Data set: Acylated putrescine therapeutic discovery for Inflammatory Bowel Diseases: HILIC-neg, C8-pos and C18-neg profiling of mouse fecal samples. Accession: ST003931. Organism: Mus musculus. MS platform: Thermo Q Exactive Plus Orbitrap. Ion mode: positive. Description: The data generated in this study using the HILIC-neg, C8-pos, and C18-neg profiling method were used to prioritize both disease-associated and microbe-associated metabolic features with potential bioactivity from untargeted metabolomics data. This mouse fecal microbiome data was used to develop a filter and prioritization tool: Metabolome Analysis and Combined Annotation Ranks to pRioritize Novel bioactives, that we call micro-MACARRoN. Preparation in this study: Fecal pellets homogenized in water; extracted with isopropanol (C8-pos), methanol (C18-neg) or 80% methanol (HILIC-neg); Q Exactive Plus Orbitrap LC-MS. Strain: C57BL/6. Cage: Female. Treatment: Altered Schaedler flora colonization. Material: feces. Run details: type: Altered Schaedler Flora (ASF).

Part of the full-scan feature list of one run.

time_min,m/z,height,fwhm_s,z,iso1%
7.92,666.236,6.4e5,7,-,-
7.92,1058.279,3.8e5,9,-,-
7.93,1014.253,6.6e5,11,-,-
7.93,775.572,5.8e5,8,-,-
7.93,676.992,4.0e5,2,-,-
7.93,596.944,9.5e5,7,-,-
7.93,279.232,5.7e5,6,1,18
7.93,597.195,3.7e5,7,-,-
7.94,698.556,1.6e6,3,1,41
7.94,789.913,9.9e5,7,-,-
7.94,628.551,7.8e5,4,1,45
7.94,395.367,7.8e5,4,1,35
7.94,655.480,5.9e5,6,-,-
7.94,714.500,3.7e5,4,1,40
7.94,748.592,3.2e5,3,1,51
7.94,655.230,7.5e5,9,2,67
7.94,425.378,6.5e5,5,1,36
7.94,728.522,6.4e5,5,-,-
7.95,774.569,1.3e6,7,3,113
7.95,585.686,1.0e6,7,-,-
7.95,540.462,8.0e5,5,1,36
7.95,867.628,3.4e5,7,-,-
7.95,643.972,6.4e5,7,-,-
7.96,734.629,5.5e5,7,1,51
7.96,599.503,3.5e5,5,-,-
7.96,699.592,4.3e5,8,1,54
7.97,574.430,7.6e5,8,2,92
7.97,586.188,4.2e5,7,-,-
7.97,760.563,1.2e6,7,-,-
7.97,585.436,9.1e5,6,2,86
7.97,644.223,8.6e5,7,2,51
7.97,633.467,8.1e5,7,-,-
7.97,644.473,7.2e5,7,-,-
7.97,1013.751,6.4e5,9,1,76
7.97,760.897,6.3e5,7,-,-
7.97,654.979,5.9e5,8,-,-
7.97,527.150,3.1e5,7,-,-
7.97,867.963,3.1e5,7,-,-
7.97,411.362,1.1e6,4,-,-
7.98,759.894,1.3e6,8,3,136
